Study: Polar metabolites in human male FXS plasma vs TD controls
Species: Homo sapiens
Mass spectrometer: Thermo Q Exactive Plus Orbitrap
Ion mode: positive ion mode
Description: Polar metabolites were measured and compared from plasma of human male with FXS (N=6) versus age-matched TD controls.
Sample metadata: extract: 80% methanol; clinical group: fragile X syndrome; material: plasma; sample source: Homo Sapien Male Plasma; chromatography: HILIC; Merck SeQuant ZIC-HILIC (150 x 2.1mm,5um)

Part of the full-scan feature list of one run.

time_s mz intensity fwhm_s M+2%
739 138.055 6.6e4 59 -
739 156.149 6.2e4 62 -
739 189.123 6.1e4 22 -
739 159.076 5.2e4 7 -
741 780.994 7.4e4 16 -
741 826.726 5.7e4 7 -
741 131.082 5.2e4 12 -
745 112.051 7.2e4 98 -
745 279.093 6.4e4 100 -
745 114.128 5.6e4 13 -
746 195.113 6.8e4 97 -
746 239.160 5.7e4 23 -
748 260.171 2.4e5 17 -
748 191.186 1.8e5 123 -
748 209.074 9.5e4 26 -
748 173.128 7.8e4 39 -
748 175.144 7.3e4 221 -
748 177.102 5.7e4 12 -
748 140.070 5.5e4 10 -
748 225.144 5.4e4 25 -
749 169.094 2.1e5 16 -
749 210.108 1.4e5 25 -
749 315.187 1.2e5 14 -
749 908.992 9.7e4 12 -
749 101.108 9.4e4 64 -
749 129.139 7.0e4 29 -
749 134.117 5.3e4 14 -
751 191.102 5.3e5 20 -
751 191.076 3.8e5 22 -
751 280.186 3.3e5 38 -
751 136.106 1.9e5 16 -
751 720.887 1.1e5 20 -
751 966.493 1.0e5 9 -
751 255.155 8.2e4 113 -
751 851.749 7.0e4 7 -
751 154.086 6.6e4 23 -
751 316.189 6.6e4 27 -
751 134.081 6.5e4 64 -
751 94.065 6.3e4 87 -
751 353.147 5.4e4 10 -
